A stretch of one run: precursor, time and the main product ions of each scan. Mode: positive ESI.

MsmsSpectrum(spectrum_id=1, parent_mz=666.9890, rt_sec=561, masses=[115.111, 117.092, 159.139, 173.154, 227.197, 233.171, 234.180, 383.088, 427.309, 505.339, 540.405, 561.420, 646.634, 655.996, 656.496, 658.458, 663.496, 664.157, 664.510, 665.010, 665.140, 666.989], heights=[0.212, 0.096, 0.088, 0.184, 0.091, 0.083, 0.088, 0.078, 0.075, 0.093, 0.101, 0.086, 0.080, 0.104, 0.176, 0.098, 0.153, 0.088, 1.000, 0.853, 0.104, 0.845])

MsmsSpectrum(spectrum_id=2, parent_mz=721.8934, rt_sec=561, masses=[115.113, 117.089, 157.122, 173.153, 174.157, 175.132, 233.176, 289.239, 291.218, 327.762, 447.290, 705.503, 706.505, 714.204, 714.537, 714.873, 716.194, 718.656, 719.031, 719.876, 719.963, 720.216], heights=[0.193, 0.165, 0.152, 0.123, 0.139, 0.101, 0.231, 0.095, 0.092, 0.111, 0.117, 0.161, 0.165, 0.256, 0.247, 0.269, 0.098, 0.183, 0.092, 1.000, 0.146, 0.743])

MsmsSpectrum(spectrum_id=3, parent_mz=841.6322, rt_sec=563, masses=[115.072, 117.090, 173.155, 233.173, 447.293, 505.339, 554.372, 564.381, 583.396, 737.499, 795.553, 814.566, 830.115, 837.956, 838.146, 838.278, 838.627, 838.943, 839.140, 839.282, 839.634, 839.916], heights=[0.116, 0.200, 0.102, 0.126, 0.090, 0.098, 0.132, 0.116, 0.094, 0.140, 0.100, 0.212, 0.094, 0.106, 0.140, 0.280, 1.000, 0.459, 0.838, 0.317, 0.872, 0.182])

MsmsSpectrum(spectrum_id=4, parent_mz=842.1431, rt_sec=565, masses=[115.112, 117.091, 173.153, 175.132, 231.195, 233.173, 342.220, 429.273, 505.338, 621.409, 795.538, 838.273, 838.631, 838.944, 839.139, 839.286, 839.635, 839.933, 840.137, 840.258, 840.611, 840.635], heights=[0.089, 0.115, 0.168, 0.063, 0.081, 0.109, 0.049, 0.066, 0.050, 0.081, 0.055, 0.117, 0.893, 0.140, 1.000, 0.227, 0.629, 0.109, 0.319, 0.141, 0.073, 0.107])

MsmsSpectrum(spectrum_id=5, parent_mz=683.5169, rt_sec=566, masses=[117.089, 173.152, 175.131, 233.174, 295.267, 337.096, 389.241, 447.290, 485.346, 563.386, 619.403, 622.412, 671.494, 675.848, 676.179, 676.502, 676.836, 677.495, 679.468, 681.181, 681.521, 681.849], heights=[0.231, 0.287, 0.277, 0.472, 0.179, 0.174, 0.241, 0.308, 0.174, 0.338, 0.200, 0.190, 0.226, 0.246, 0.456, 0.226, 0.287, 0.272, 0.221, 0.338, 0.779, 1.000])

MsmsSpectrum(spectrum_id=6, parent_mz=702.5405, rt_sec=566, masses=[115.111, 117.091, 173.152, 175.131, 231.194, 233.173, 289.233, 291.213, 309.277, 356.775, 694.851, 695.190, 695.524, 696.507, 696.847, 697.179, 697.516, 698.486, 698.983, 700.531, 700.800, 700.866], heights=[0.119, 0.114, 0.233, 0.060, 0.107, 0.128, 0.048, 0.071, 0.071, 0.049, 0.138, 0.123, 0.117, 0.061, 0.085, 0.071, 0.047, 0.051, 0.056, 1.000, 0.048, 0.914])

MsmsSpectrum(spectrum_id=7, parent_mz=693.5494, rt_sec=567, masses=[115.111, 117.090, 159.136, 173.154, 185.132, 231.195, 233.176, 269.716, 272.201, 280.266, 291.215, 298.736, 301.712, 309.235, 327.760, 330.234, 336.771, 676.656, 685.013, 685.518, 690.641, 692.001], heights=[0.497, 0.497, 0.274, 1.000, 0.300, 0.369, 0.675, 0.433, 0.280, 0.248, 0.268, 0.484, 0.325, 0.236, 0.274, 0.229, 0.229, 0.280, 0.357, 0.452, 0.300, 0.280])

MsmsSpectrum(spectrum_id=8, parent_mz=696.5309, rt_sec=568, masses=[115.111, 117.090, 159.137, 173.153, 175.132, 231.195, 233.173, 241.197, 269.720, 291.215, 298.743, 302.247, 327.762, 676.667, 685.024, 685.517, 686.020, 687.494, 693.531, 694.031, 694.531, 694.856], heights=[0.183, 0.196, 0.065, 0.454, 0.158, 0.138, 0.153, 0.061, 0.155, 0.083, 0.074, 0.058, 0.066, 0.069, 0.097, 0.075, 0.057, 0.068, 1.000, 0.710, 0.459, 0.300])

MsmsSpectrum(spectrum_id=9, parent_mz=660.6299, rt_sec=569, masses=[173.153, 174.142, 175.125, 175.149, 231.195, 233.174, 241.223, 243.173, 269.245, 269.718, 270.251, 283.261, 284.264, 289.235, 297.276, 301.716, 311.296, 312.304, 388.277, 643.589, 658.472, 658.510], heights=[0.181, 0.126, 0.142, 0.118, 0.319, 0.150, 0.154, 0.150, 0.980, 0.177, 0.276, 1.000, 0.547, 0.134, 0.146, 0.157, 0.201, 0.130, 0.130, 0.402, 0.138, 0.138])

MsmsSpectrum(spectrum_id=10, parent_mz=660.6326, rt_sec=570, masses=[95.086, 117.090, 146.110, 173.153, 175.133, 231.193, 233.177, 241.205, 261.207, 264.187, 269.247, 269.722, 270.250, 283.262, 284.268, 285.272, 297.275, 298.741, 330.742, 405.319, 477.355, 657.496], heights=[0.101, 0.251, 0.092, 0.188, 0.116, 0.162, 0.182, 0.098, 0.116, 0.084, 0.977, 0.124, 0.292, 1.000, 0.243, 0.084, 0.101, 0.133, 0.116, 0.150, 0.092, 0.087])

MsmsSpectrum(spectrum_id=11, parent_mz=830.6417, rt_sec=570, masses=[115.112, 117.092, 173.152, 175.132, 191.162, 231.194, 233.176, 243.179, 281.248, 289.234, 290.233, 298.742, 328.257, 386.297, 386.809, 388.775, 443.840, 589.946, 826.617, 827.548, 827.629, 829.120], heights=[0.303, 0.641, 1.000, 0.416, 0.296, 0.373, 0.458, 0.289, 0.317, 0.289, 0.232, 0.451, 0.282, 0.261, 0.268, 0.268, 0.296, 0.289, 0.247, 0.239, 0.366, 0.247])

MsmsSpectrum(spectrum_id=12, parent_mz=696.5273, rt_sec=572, masses=[115.112, 117.091, 173.152, 175.130, 231.196, 233.175, 234.171, 241.203, 269.718, 291.218, 298.739, 327.762, 328.270, 356.781, 443.843, 685.020, 685.525, 687.494, 693.530, 694.033, 694.535, 694.860], heights=[0.088, 0.153, 0.347, 0.042, 0.061, 0.161, 0.043, 0.045, 0.083, 0.042, 0.121, 0.091, 0.040, 0.039, 0.039, 0.122, 0.104, 0.052, 1.000, 0.776, 0.437, 0.175])

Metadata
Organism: Homo sapiens
Mass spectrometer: maXis
Material: skin swab
Study: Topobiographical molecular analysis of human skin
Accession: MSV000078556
